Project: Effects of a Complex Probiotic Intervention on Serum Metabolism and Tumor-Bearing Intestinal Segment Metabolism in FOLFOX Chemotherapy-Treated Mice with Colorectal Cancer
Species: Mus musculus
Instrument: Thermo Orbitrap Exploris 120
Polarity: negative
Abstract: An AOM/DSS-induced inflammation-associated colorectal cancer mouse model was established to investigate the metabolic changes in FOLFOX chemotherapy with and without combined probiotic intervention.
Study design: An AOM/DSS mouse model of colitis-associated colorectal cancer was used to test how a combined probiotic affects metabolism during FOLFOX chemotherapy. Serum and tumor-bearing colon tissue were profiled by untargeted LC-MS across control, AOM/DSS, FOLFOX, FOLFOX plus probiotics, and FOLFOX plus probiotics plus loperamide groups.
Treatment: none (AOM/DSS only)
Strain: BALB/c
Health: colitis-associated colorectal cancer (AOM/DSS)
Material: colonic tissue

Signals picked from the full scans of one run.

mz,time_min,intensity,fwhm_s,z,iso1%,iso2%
964.605,0.61,1.0e6,2,-,-,-
990.614,0.61,9.9e5,3,1,66,-
922.539,0.61,8.9e5,5,1,68,-
83.282,0.61,8.3e5,3,-,-,-
83.058,0.61,8.2e5,3,-,-,-
988.599,0.61,7.9e5,3,1,63,-
450.357,0.61,7.8e5,3,-,-,-
760.526,0.61,7.6e5,4,1,60,-
85.837,0.61,7.5e5,4,-,-,-
93.398,0.61,7.4e5,4,-,-,-
952.551,0.61,7.2e5,4,-,-,-
83.394,0.61,6.8e5,4,-,-,-
963.570,0.61,6.8e5,3,-,-,-
920.524,0.61,6.8e5,5,1,84,-
145.050,0.61,5.9e5,5,-,-,-
956.579,0.61,5.8e5,5,-,-,-
965.592,0.61,5.8e5,4,-,-,-
132.048,0.61,5.0e5,4,-,-,-
142.060,0.61,4.9e5,3,-,-,-
854.583,0.61,4.1e5,3,1,82,-
978.567,0.61,4.1e5,5,1,86,-
85.948,0.61,3.8e5,3,-,-,-
183.102,0.61,3.5e5,7,-,-,-
205.107,0.61,3.2e5,6,-,-,-
86.061,0.61,3.1e5,3,-,-,-
1124.748,0.61,3.1e5,3,-,-,-
83.505,0.61,3.0e5,3,-,-,-
201.149,0.61,2.9e5,7,-,-,-
154.036,0.61,2.8e5,11,-,-,-
163.043,0.61,2.2e5,3,-,-,-
914.550,0.62,1.4e6,7,-,-,-
249.060,0.62,1.2e6,7,-,-,-
786.504,0.62,1.2e6,5,1,55,-
928.552,0.62,1.1e6,4,-,-,-
896.526,0.62,1.1e6,6,1,49,-
80.391,0.62,9.7e5,4,-,-,-
708.495,0.62,9.6e5,4,1,45,-
694.479,0.62,8.9e5,5,1,40,-
1100.748,0.62,8.8e5,5,1,67,-
941.583,0.62,8.8e5,6,-,-,-
734.510,0.62,6.9e5,4,1,46,-
233.117,0.62,6.7e5,6,-,-,-
732.495,0.62,6.3e5,3,-,-,-
1098.733,0.62,6.2e5,4,1,70,-
828.612,0.62,5.3e5,4,-,-,-
202.090,0.62,5.3e5,4,-,-,-
911.536,0.62,4.8e5,4,-,-,-
537.318,0.62,4.8e5,7,-,-,-
718.479,0.62,4.8e5,4,-,-,-
972.575,0.62,4.7e5,6,1,53,-
936.520,0.62,3.5e5,9,-,-,-
93.509,0.62,3.4e5,3,-,-,-
201.112,0.62,3.3e5,15,-,-,-
339.071,0.62,3.2e5,6,-,-,-
889.572,0.62,3.0e5,3,-,-,-
197.012,0.62,2.8e5,5,-,-,-
87.838,0.62,2.3e5,3,-,-,-
371.242,0.62,2.3e5,7,-,-,-
698.510,0.63,1.8e6,7,1,49,-
533.287,0.63,1.8e6,6,1,29,-
794.571,0.63,1.2e6,5,1,35,-
155.020,0.63,1.2e6,7,-,-,-
1074.733,0.63,1.2e6,5,1,63,44
535.302,0.63,1.1e6,7,1,23,-
334.209,0.63,8.0e5,15,-,-,-
491.276,0.63,7.0e5,5,-,-,-
481.293,0.63,6.6e5,5,-,-,-
85.171,0.63,6.4e5,5,-,-,-
942.574,0.63,6.0e5,7,-,-,-
356.097,0.63,5.3e5,7,-,-,-
512.268,0.63,4.8e5,5,-,-,-
84.723,0.63,4.6e5,5,-,-,-
912.521,0.63,4.4e5,9,-,-,-
84.947,0.63,3.7e5,4,-,-,-
82.057,0.63,3.2e5,5,-,-,-
85.283,0.63,2.9e5,3,-,-,-
93.622,0.63,2.7e5,3,-,-,-
523.302,0.63,1.9e5,6,-,-,-
467.276,0.64,2.3e6,6,1,24,-
736.489,0.64,2.1e6,6,1,45,-
804.612,0.64,9.8e5,7,1,51,-
257.138,0.64,8.7e5,6,-,-,-
760.488,0.64,8.0e5,5,1,51,-
802.597,0.64,6.3e5,6,1,47,-
1118.758,0.64,5.7e5,4,1,57,-
189.112,0.64,5.3e5,7,-,-,-
696.493,0.64,4.9e5,5,1,38,-
90.955,0.64,4.2e5,7,-,-,-
271.206,0.64,2.9e5,5,-,-,-
367.211,0.64,2.7e5,26,-,-,-
828.571,0.64,2.3e5,5,-,-,-
913.554,0.65,2.3e6,7,-,-,-
955.566,0.65,9.8e5,7,-,-,-
915.556,0.65,6.2e5,7,1,72,-
179.034,0.65,4.8e5,10,-,-,-
453.261,0.65,4.4e5,7,-,-,-
946.561,0.65,3.7e5,6,-,-,-
452.263,0.65,3.6e5,3,-,-,-
1116.740,0.65,3.6e5,3,-,-,-
465.260,0.65,3.5e5,6,-,-,-
